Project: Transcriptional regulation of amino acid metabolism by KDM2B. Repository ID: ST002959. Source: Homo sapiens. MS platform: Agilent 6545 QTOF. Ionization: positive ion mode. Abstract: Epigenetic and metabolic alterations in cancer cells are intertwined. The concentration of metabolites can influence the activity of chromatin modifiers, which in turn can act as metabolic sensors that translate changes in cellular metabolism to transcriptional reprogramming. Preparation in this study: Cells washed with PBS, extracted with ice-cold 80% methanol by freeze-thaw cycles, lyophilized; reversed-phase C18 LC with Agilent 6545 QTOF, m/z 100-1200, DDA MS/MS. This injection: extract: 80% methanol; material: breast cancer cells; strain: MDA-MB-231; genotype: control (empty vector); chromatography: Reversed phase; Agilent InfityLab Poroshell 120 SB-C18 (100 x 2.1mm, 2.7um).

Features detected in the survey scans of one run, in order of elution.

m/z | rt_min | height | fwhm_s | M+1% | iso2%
333.176 | 1.40 | 6.1e5 | 3 | - | -
751.089 | 1.40 | 5.5e5 | 3 | - | -
216.631 | 1.40 | 4.9e5 | 4 | - | -
314.083 | 1.40 | 4.6e5 | 3 | - | -
343.232 | 1.40 | 4.3e5 | 4 | 21 | -
345.051 | 1.40 | 4.2e5 | 3 | - | -
363.187 | 1.40 | 4.2e5 | 3 | - | -
259.091 | 1.40 | 4.2e5 | 3 | - | -
663.532 | 1.40 | 4.1e5 | 3 | - | -
674.524 | 1.40 | 3.7e5 | 3 | - | -
978.994 | 1.40 | 3.4e5 | 3 | - | -
286.104 | 1.40 | 3.3e5 | 3 | - | -
703.515 | 1.40 | 3.3e5 | 3 | - | -
301.052 | 1.40 | 3.1e5 | 3 | - | -
264.137 | 1.40 | 3.0e5 | 3 | - | -
921.007 | 1.40 | 2.7e5 | 3 | - | -
549.970 | 1.40 | 2.6e5 | 3 | - | -
604.043 | 1.40 | 2.4e5 | 4 | - | -
442.155 | 1.40 | 2.3e5 | 3 | - | -
594.993 | 1.40 | 2.3e5 | 3 | - | -
525.028 | 1.40 | 2.1e5 | 4 | - | -
459.172 | 1.40 | 2.1e5 | 3 | - | -
508.206 | 1.40 | 2.1e5 | 3 | - | -
532.186 | 1.40 | 2.0e5 | 3 | - | -
526.014 | 1.40 | 2.0e5 | 4 | - | -
503.938 | 1.40 | 1.9e5 | 5 | - | -
206.102 | 1.41 | 1.3e6 | 3 | 7 | -
114.091 | 1.41 | 1.3e6 | 3 | - | -
249.108 | 1.41 | 1.1e6 | 5 | - | -
176.091 | 1.41 | 1.1e6 | 3 | - | -
606.918 | 1.41 | 1.1e6 | 13 | - | -
134.081 | 1.41 | 9.4e5 | 3 | - | -
222.997 | 1.41 | 8.9e5 | 3 | - | -
577.965 | 1.41 | 8.1e5 | 4 | 14 | -
215.046 | 1.41 | 6.8e5 | 3 | - | -
893.044 | 1.41 | 6.6e5 | 3 | 20 | -
871.056 | 1.41 | 6.5e5 | 3 | 35 | -
172.120 | 1.41 | 6.2e5 | 3 | - | -
382.133 | 1.41 | 5.8e5 | 3 | - | -
481.955 | 1.41 | 5.7e5 | 4 | - | -
306.128 | 1.41 | 5.6e5 | 4 | - | -
290.134 | 1.41 | 5.5e5 | 3 | - | -
372.545 | 1.41 | 5.2e5 | 3 | 32 | -
308.090 | 1.41 | 3.8e5 | 4 | - | -
217.118 | 1.41 | 3.6e5 | 3 | - | -
164.091 | 1.41 | 3.3e5 | 9 | - | -
671.531 | 1.41 | 3.1e5 | 5 | - | -
292.102 | 1.41 | 2.7e5 | 3 | - | -
236.149 | 1.41 | 2.5e5 | 4 | - | -
254.133 | 1.41 | 2.4e5 | 5 | - | -
388.029 | 1.41 | 2.2e5 | 3 | - | -
274.091 | 1.41 | 2.0e5 | 3 | - | -
915.022 | 1.41 | 2.0e5 | 3 | - | -
218.042 | 1.41 | 1.8e5 | 3 | - | -
682.521 | 1.41 | 1.8e5 | 3 | - | -
228.097 | 1.42 | 1.1e6 | 3 | - | -
487.994 | 1.42 | 1.1e6 | 5 | 11 | -
161.128 | 1.42 | 1.0e6 | 3 | - | -
199.032 | 1.42 | 9.6e5 | 4 | - | -
177.050 | 1.42 | 9.1e5 | 4 | - | -
744.080 | 1.42 | 8.9e5 | 4 | 30 | -
526.953 | 1.42 | 7.2e5 | 5 | 29 | -
357.353 | 1.42 | 6.1e5 | 27 | 28 | -
422.035 | 1.42 | 4.8e5 | 17 | - | -
260.112 | 1.42 | 4.5e5 | 3 | - | -
250.085 | 1.42 | 4.1e5 | 3 | - | -
357.249 | 1.42 | 3.9e5 | 4 | 19 | -
319.017 | 1.42 | 3.7e5 | 3 | - | -
200.175 | 1.42 | 3.6e5 | 8 | - | -
752.069 | 1.42 | 3.5e5 | 3 | - | -
507.259 | 1.42 | 3.3e5 | 4 | - | -
268.610 | 1.42 | 2.7e5 | 4 | - | -
615.972 | 1.42 | 2.5e5 | 5 | - | -
565.965 | 1.42 | 2.3e5 | 3 | - | -
110.060 | 1.42 | 2.3e5 | 23 | - | -
243.157 | 1.42 | 1.7e5 | 3 | - | -
187.107 | 1.43 | 1.0e6 | 3 | - | -
348.140 | 1.43 | 7.9e5 | 3 | - | -
774.053 | 1.43 | 4.8e5 | 3 | - | -
766.064 | 1.43 | 3.2e5 | 3 | - | -
694.935 | 1.43 | 2.4e5 | 3 | 24 | -
623.946 | 1.43 | 2.0e5 | 7 | - | -
484.116 | 1.43 | 1.9e5 | 3 | - | -
467.136 | 1.43 | 1.8e5 | 5 | - | -
280.138 | 1.44 | 1.3e6 | 5 | 12 | -
152.055 | 1.44 | 1.3e6 | 4 | - | -
334.995 | 1.44 | 1.1e6 | 3 | 10 | -
369.007 | 1.44 | 1.0e6 | 4 | - | -
172.984 | 1.44 | 9.4e5 | 3 | - | -
342.068 | 1.44 | 8.6e5 | 4 | - | -
234.953 | 1.44 | 6.9e5 | 5 | - | -
194.966 | 1.44 | 6.8e5 | 4 | - | -
299.084 | 1.44 | 4.3e5 | 6 | - | -
276.969 | 1.44 | 4.2e5 | 5 | - | -
313.013 | 1.44 | 3.8e5 | 3 | - | -
481.046 | 1.44 | 3.7e5 | 3 | - | -
503.027 | 1.44 | 3.2e5 | 3 | - | -
129.102 | 1.44 | 3.1e5 | 3 | - | -
214.089 | 1.44 | 3.0e5 | 7 | - | -
327.085 | 1.44 | 2.9e5 | 3 | - | -
224.924 | 1.44 | 2.3e5 | 5 | - | -
322.969 | 1.44 | 2.3e5 | 3 | - | -
293.170 | 1.44 | 2.1e5 | 3 | - | -
200.974 | 1.45 | 1.3e6 | 3 | 4 | -
298.951 | 1.45 | 6.7e5 | 4 | - | -
356.977 | 1.45 | 5.4e5 | 3 | - | -
320.933 | 1.45 | 3.0e5 | 3 | - | -
218.980 | 1.45 | 1.8e5 | 3 | - | -
112.050 | 1.46 | 8.8e5 | 4 | - | -
205.118 | 1.46 | 7.5e5 | 4 | - | -
216.029 | 1.46 | 5.0e5 | 7 | - | -
258.932 | 1.46 | 4.4e5 | 5 | - | -
203.223 | 1.46 | 3.7e5 | 6 | - | -
236.950 | 1.46 | 2.8e5 | 4 | - | -
195.977 | 1.47 | 5.2e5 | 8 | - | -
186.016 | 1.47 | 5.1e5 | 4 | - | -
207.043 | 1.47 | 4.5e5 | 3 | - | -
158.154 | 1.47 | 4.3e5 | 23 | - | -
216.923 | 1.47 | 3.1e5 | 4 | - | -
222.914 | 1.47 | 3.0e5 | 6 | - | -
523.997 | 1.47 | 2.4e5 | 13 | - | -
269.079 | 1.47 | 1.9e5 | 3 | - | -
290.000 | 1.47 | 1.9e5 | 3 | - | -
249.982 | 1.47 | 1.8e5 | 3 | - | -
484.275 | 1.49 | 1.2e6 | 6 | 22 | 4
217.068 | 1.49 | 4.9e5 | 4 | - | -
214.014 | 1.49 | 3.9e5 | 3 | - | -
288.195 | 1.49 | 2.8e5 | 23 | - | -
172.152 | 1.49 | 2.4e5 | 6 | - | -
208.027 | 1.49 | 1.9e5 | 7 | - | -
227.063 | 1.50 | 4.8e5 | 4 | - | -
259.089 | 1.50 | 3.9e5 | 3 | 20 | -
212.112 | 1.50 | 3.0e5 | 3 | - | -
530.152 | 1.51 | 6.8e5 | 5 | 17 | -
330.130 | 1.51 | 4.5e5 | 4 | - | -
197.053 | 1.51 | 4.0e5 | 3 | - | -
408.007 | 1.51 | 2.7e5 | 4 | - | -
460.021 | 1.51 | 2.7e5 | 4 | - | -
226.951 | 1.51 | 2.5e5 | 6 | - | -
304.161 | 1.51 | 2.3e5 | 3 | - | -
310.052 | 1.51 | 2.1e5 | 4 | - | -
237.990 | 1.51 | 1.8e5 | 4 | - | -
695.131 | 1.52 | 1.3e6 | 3 | 25 | -
717.116 | 1.52 | 7.2e5 | 3 | 20 | -
196.073 | 1.52 | 7.1e5 | 3 | - | -
468.029 | 1.52 | 6.5e5 | 5 | - | -
386.025 | 1.52 | 5.4e5 | 4 | - | -
590.089 | 1.52 | 5.1e5 | 5 | 16 | -
158.964 | 1.52 | 4.3e5 | 8 | - | -
490.011 | 1.52 | 4.2e5 | 5 | - | -
739.096 | 1.52 | 2.9e5 | 3 | - | -
437.966 | 1.52 | 2.8e5 | 5 | - | -
447.993 | 1.52 | 2.5e5 | 4 | - | -
612.071 | 1.52 | 2.5e5 | 5 | - | -
469.105 | 1.52 | 2.5e5 | 8 | - | -
322.106 | 1.53 | 6.6e5 | 6 | - | -
216.008 | 1.53 | 4.9e5 | 4 | - | -
114.066 | 1.53 | 4.7e5 | 8 | - | -
251.069 | 1.53 | 4.6e5 | 6 | - | -
134.996 | 1.53 | 3.1e5 | 7 | - | -
273.050 | 1.53 | 3.1e5 | 4 | - | -
391.193 | 1.53 | 2.5e5 | 3 | - | -
154.955 | 1.53 | 2.5e5 | 10 | - | -
175.985 | 1.53 | 2.2e5 | 8 | - | -
511.992 | 1.53 | 1.9e5 | 5 | - | -
344.088 | 1.53 | 1.8e5 | 4 | - | -
331.269 | 1.53 | 1.8e5 | 8 | - | -
226.104 | 1.54 | 5.9e5 | 3 | - | -
169.010 | 1.54 | 5.0e5 | 4 | - | -
412.041 | 1.54 | 3.5e5 | 5 | - | -
246.144 | 1.54 | 3.3e5 | 3 | - | -
134.081 | 1.54 | 2.4e5 | 4 | - | -
200.032 | 1.54 | 2.1e5 | 4 | - | -
245.076 | 1.54 | 1.8e5 | 3 | - | -
212.974 | 1.54 | 1.8e5 | 3 | - | -
310.950 | 1.54 | 1.7e5 | 3 | - | -
190.992 | 1.56 | 1.5e6 | 4 | - | -
203.138 | 1.56 | 1.2e6 | 4 | - | -
233.112 | 1.56 | 1.2e6 | 4 | 12 | -
144.065 | 1.56 | 7.8e5 | 6 | - | -
178.963 | 1.56 | 6.3e5 | 5 | - | -
141.958 | 1.56 | 5.1e5 | 13 | - | -
118.942 | 1.56 | 4.1e5 | 17 | - | -
230.113 | 1.56 | 3.4e5 | 6 | 26 | -
260.196 | 1.56 | 2.7e5 | 6 | - | -
187.021 | 1.56 | 2.6e5 | 3 | - | -
499.115 | 1.56 | 2.2e5 | 3 | - | -
83.050 | 1.56 | 2.0e5 | 8 | - | -
396.023 | 1.56 | 1.9e5 | 4 | - | -
360.083 | 1.57 | 1.1e6 | 3 | - | -
374.042 | 1.57 | 1.1e6 | 6 | 12 | 35
218.010 | 1.57 | 4.0e5 | 4 | - | -
279.154 | 1.57 | 3.9e5 | 5 | - | -
235.633 | 1.57 | 3.2e5 | 3 | - | -
257.146 | 1.57 | 3.1e5 | 3 | - | -
483.990 | 1.57 | 2.2e5 | 16 | - | -
95.086 | 1.57 | 2.1e5 | 61 | - | -
301.052 | 1.57 | 2.0e5 | 4 | - | -
227.042 | 1.58 | 4.3e5 | 3 | - | -
290.134 | 1.58 | 3.8e5 | 4 | - | -
386.047 | 1.59 | 1.0e6 | 3 | - | -
708.078 | 1.59 | 9.6e5 | 3 | - | -
306.166 | 1.59 | 9.1e5 | 3 | - | -
686.598 | 1.59 | 7.2e5 | 3 | - | -
762.092 | 1.59 | 3.7e5 | 3 | - | -
784.072 | 1.59 | 3.2e5 | 3 | - | -
163.060 | 1.59 | 2.5e5 | 8 | - | -
481.142 | 1.59 | 2.2e5 | 3 | - | -
359.521 | 1.60 | 1.1e6 | 3 | - | -
219.133 | 1.60 | 1.0e6 | 4 | - | -
178.086 | 1.60 | 5.8e5 | 5 | - | -
691.073 | 1.60 | 4.3e5 | 3 | - | -
718.032 | 1.60 | 3.9e5 | 3 | - | -
291.118 | 1.60 | 2.6e5 | 3 | - | -
359.017 | 1.60 | 2.3e5 | 3 | - | -
380.111 | 1.60 | 2.0e5 | 3 | - | -
155.106 | 1.60 | 1.8e5 | 29 | - | -
263.087 | 1.60 | 1.7e5 | 8 | - | -
112.051 | 1.61 | 1.3e6 | 3 | - | -
352.054 | 1.61 | 9.4e5 | 2 | - | -
993.180 | 1.61 | 8.4e5 | 2 | - | -
228.097 | 1.61 | 6.7e5 | 3 | - | -
150.054 | 1.61 | 6.2e5 | 3 | - | -
90.948 | 1.61 | 2.7e5 | 5 | - | -
134.117 | 1.62 | 1.3e6 | 3 | - | -
671.148 | 1.62 | 8.6e5 | 3 | - | -
513.063 | 1.62 | 6.5e5 | 4 | - | -
139.050 | 1.62 | 5.8e5 | 3 | - | -
946.727 | 1.62 | 5.5e5 | 3 | 75 | -
1100.266 | 1.64 | 5.2e5 | 3 | - | -
429.154 | 1.64 | 3.5e5 | 4 | - | -
397.164 | 1.64 | 2.6e5 | 6 | - | -
735.119 | 1.64 | 2.5e5 | 7 | - | -
646.150 | 1.64 | 2.0e5 | 5 | - | -
109.101 | 1.64 | 1.8e5 | 55 | - | -
173.091 | 1.65 | 3.5e5 | 6 | - | -
321.086 | 1.65 | 2.9e5 | 5 | - | -
274.103 | 1.65 | 2.9e5 | 5 | - | -
922.757 | 1.65 | 2.9e5 | 3 | - | -
356.074 | 1.65 | 2.3e5 | 8 | - | -
151.075 | 1.65 | 2.3e5 | 23 | - | -
181.044 | 1.65 | 2.0e5 | 6 | - | -
304.113 | 1.65 | 1.8e5 | 5 | - | -
162.022 | 1.66 | 9.4e5 | 5 | - | -
1075.796 | 1.66 | 9.1e5 | 4 | 84 | -
647.163 | 1.66 | 6.7e5 | 5 | 34 | -
205.064 | 1.66 | 6.1e5 | 4 | - | -
245.058 | 1.66 | 5.4e5 | 5 | - | -
322.069 | 1.66 | 4.6e5 | 4 | - | -
142.032 | 1.66 | 4.6e5 | 3 | - | -
631.168 | 1.66 | 4.0e5 | 5 | - | -
952.230 | 1.66 | 2.1e5 | 4 | - | -
269.283 | 1.66 | 1.8e5 | 16 | - | -
669.092 | 1.67 | 1.2e6 | 7 | 30 | 17
645.148 | 1.67 | 7.5e5 | 5 | - | -
354.095 | 1.67 | 5.9e5 | 10 | - | -
668.085 | 1.67 | 4.7e5 | 5 | - | -
540.160 | 1.67 | 4.0e5 | 4 | - | -
361.001 | 1.67 | 3.7e5 | 7 | - | -
1086.787 | 1.67 | 3.0e5 | 3 | 112 | -
653.126 | 1.67 | 2.8e5 | 7 | - | -
444.458 | 1.67 | 2.8e5 | 201 | - | -
416.416 | 1.67 | 2.5e5 | 26 | - | -
933.245 | 1.67 | 2.1e5 | 5 | - | -
815.084 | 1.67 | 2.1e5 | 7 | - | -
751.113 | 1.67 | 2.0e5 | 7 | - | -
867.998 | 1.67 | 2.0e5 | 8 | - | -
153.127 | 1.67 | 1.9e5 | 3 | - | -
639.152 | 1.68 | 6.4e5 | 6 | 25 | -
247.140 | 1.68 | 4.6e5 | 4 | - | -
944.236 | 1.68 | 4.6e5 | 5 | - | -
113.021 | 1.68 | 3.9e5 | 5 | - | -
976.176 | 1.68 | 3.0e5 | 5 | - | -
393.028 | 1.68 | 2.8e5 | 8 | - | -
169.122 | 1.68 | 1.9e5 | 10 | - | -
597.163 | 1.68 | 1.9e5 | 4 | - | -
134.044 | 1.69 | 1.3e6 | 3 | - | -
198.037 | 1.69 | 1.1e6 | 5 | - | -
158.044 | 1.69 | 1.0e6 | 5 | - | -
190.107 | 1.69 | 4.1e5 | 6 | - | -
208.974 | 1.69 | 2.7e5 | 8 | - | -
233.981 | 1.69 | 2.3e5 | 5 | - | -
251.069 | 1.70 | 1.2e6 | 5 | - | -
221.982 | 1.70 | 1.1e6 | 7 | - | -
362.009 | 1.70 | 1.0e6 | 8 | - | -
412.137 | 1.70 | 9.2e5 | 4 | - | -
408.015 | 1.70 | 5.2e5 | 8 | - | -
526.180 | 1.70 | 4.3e5 | 3 | 21 | -
659.138 | 1.70 | 3.6e5 | 8 | - | -
288.202 | 1.70 | 3.5e5 | 3 | - | -
392.041 | 1.70 | 2.1e5 | 5 | - | -
650.944 | 1.70 | 2.0e5 | 5 | - | -
101.003 | 1.72 | 5.8e5 | 5 | - | -
80.025 | 1.72 | 5.8e5 | 5 | - | -
187.126 | 1.72 | 4.9e5 | 28 | - | -
231.096 | 1.72 | 4.8e5 | 5 | - | -
473.135 | 1.72 | 4.2e5 | 3 | - | -
222.989 | 1.72 | 3.6e5 | 8 | - | -
157.035 | 1.72 | 3.6e5 | 3 | - | -
207.966 | 1.72 | 3.5e5 | 8 | - | -
379.128 | 1.72 | 3.0e5 | 4 | - | -
397.986 | 1.72 | 2.7e5 | 4 | - | -
325.106 | 1.72 | 2.3e5 | 3 | - | -
383.991 | 1.72 | 2.3e5 | 3 | - | -
451.033 | 1.72 | 1.8e5 | 6 | - | -
81.017 | 1.73 | 1.5e6 | 5 | - | -
171.026 | 1.73 | 5.6e5 | 4 | - | -
131.034 | 1.73 | 4.7e5 | 4 | - | -
384.142 | 1.73 | 3.0e5 | 5 | - | -
420.055 | 1.73 | 2.3e5 | 7 | - | -
302.121 | 1.73 | 2.1e5 | 5 | - | -
368.148 | 1.74 | 1.1e6 | 4 | 16 | -
169.035 | 1.74 | 4.4e5 | 4 | - | -
257.053 | 1.74 | 2.4e5 | 4 | - | -
365.112 | 1.75 | 5.9e5 | 5 | - | -
206.102 | 1.75 | 5.6e5 | 6 | - | -
249.983 | 1.75 | 3.8e5 | 3 | - | -
114.091 | 1.75 | 3.4e5 | 8 | - | -
229.154 | 1.75 | 1.9e5 | 12 | - | -
188.034 | 1.76 | 1.0e6 | 6 | - | -
375.198 | 1.76 | 2.2e5 | 5 | - | -
348.140 | 1.77 | 7.3e5 | 6 | - | -
264.155 | 1.77 | 3.6e5 | 6 | - | -
382.127 | 1.77 | 3.0e5 | 4 | - | -
320.144 | 1.77 | 2.8e5 | 4 | - | -
342.085 | 1.77 | 2.1e5 | 4 | - | -
450.236 | 1.77 | 1.9e5 | 3 | - | -
94.065 | 1.77 | 1.8e5 | 39 | - | -
180.068 | 1.78 | 1.4e6 | 8 | 6 | -
189.123 | 1.78 | 1.1e6 | 4 | - | -
247.128 | 1.78 | 1.1e6 | 5 | 12 | -
98.984 | 1.78 | 9.8e5 | 15 | - | -
322.105 | 1.78 | 6.1e5 | 5 | 13 | -
236.997 | 1.78 | 5.9e5 | 6 | - | -
225.622 | 1.78 | 2.5e5 | 3 | - | -
196.180 | 1.78 | 2.2e5 | 7 | - | -
405.208 | 1.80 | 1.1e6 | 5 | 19 | -
147.028 | 1.80 | 9.3e5 | 3 | - | -
139.002 | 1.80 | 8.6e5 | 5 | - | -
250.037 | 1.80 | 5.8e5 | 8 | - | -
195.976 | 1.80 | 5.2e5 | 6 | - | -
160.144 | 1.80 | 5.1e5 | 5 | - | -
349.123 | 1.80 | 4.8e5 | 6 | 21 | -
157.013 | 1.80 | 4.8e5 | 5 | - | -
407.042 | 1.80 | 3.9e5 | 5 | - | -
111.008 | 1.80 | 3.5e5 | 3 | - | -
198.097 | 1.80 | 3.4e5 | 38 | - | -
531.136 | 1.80 | 3.3e5 | 5 | 20 | -
230.989 | 1.80 | 3.2e5 | 5 | - | -
192.032 | 1.80 | 3.1e5 | 8 | - | -
366.096 | 1.80 | 3.0e5 | 5 | 15 | -
422.034 | 1.80 | 2.9e5 | 12 | - | -
282.930 | 1.80 | 2.9e5 | 5 | - | -
278.979 | 1.80 | 2.5e5 | 6 | - | -
321.128 | 1.80 | 2.3e5 | 4 | - | -
438.979 | 1.80 | 2.0e5 | 5 | - | -
157.122 | 1.80 | 1.8e5 | 33 | - | -
344.090 | 1.81 | 1.3e6 | 6 | 13 | -
292.959 | 1.81 | 6.6e5 | 6 | 11 | 16
291.950 | 1.81 | 4.6e5 | 6 | - | -
125.071 | 1.81 | 2.2e5 | 3 | - | -
224.614 | 1.81 | 2.0e5 | 3 | - | -
508.002 | 1.82 | 9.2e5 | 28 | - | -
155.081 | 1.82 | 5.4e5 | 5 | - | -
245.076 | 1.82 | 2.2e5 | 7 | - | -
234.097 | 1.83 | 8.4e5 | 5 | - | -
304.113 | 1.83 | 5.7e5 | 5 | - | -
208.063 | 1.83 | 2.9e5 | 4 | - | -
332.074 | 1.83 | 2.4e5 | 4 | - | -
235.169 | 1.83 | 2.3e5 | 20 | - | -
297.083 | 1.83 | 1.9e5 | 4 | - | -
175.089 | 1.84 | 1.1e6 | 28 | - | -
431.447 | 1.84 | 1.0e6 | 220 | - | -
267.100 | 1.84 | 9.7e5 | 4 | 22 | -
174.112 | 1.84 | 5.9e5 | 4 | - | -
281.116 | 1.84 | 1.8e5 | 3 | - | -
89.079 | 1.84 | 1.7e5 | 23 | - | -
248.148 | 1.85 | 6.2e5 | 4 | - | -
524.063 | 1.85 | 4.2e5 | 5 | 19 | 12
606.918 | 1.87 | 4.6e5 | 51 | - | -
348.069 | 1.87 | 2.7e5 | 5 | - | -
297.110 | 1.87 | 2.4e5 | 4 | - | -
173.028 | 1.87 | 2.3e5 | 7 | - | -
154.955 | 1.87 | 2.2e5 | 12 | - | -
140.940 | 1.87 | 1.9e5 | 10 | - | -
134.060 | 1.88 | 5.7e5 | 3 | - | -
590.477 | 1.88 | 4.9e5 | 5 | 42 | -
436.148 | 1.88 | 4.7e5 | 5 | 19 | -
154.086 | 1.88 | 3.8e5 | 4 | - | -
209.096 | 1.88 | 2.5e5 | 3 | - | -
187.007 | 1.88 | 2.3e5 | 12 | - | -
167.971 | 1.89 | 3.2e5 | 5 | - | -
175.985 | 1.89 | 3.1e5 | 38 | - | -
278.572 | 1.89 | 2.1e5 | 4 | - | -
186.058 | 1.90 | 2.1e5 | 6 | - | -
328.105 | 1.91 | 1.1e6 | 6 | 12 | -
124.097 | 1.91 | 7.2e5 | 3 | - | -
310.095 | 1.91 | 6.6e5 | 7 | 14 | -
290.134 | 1.91 | 4.1e5 | 6 | - | -
107.070 | 1.91 | 3.3e5 | 7 | - | -
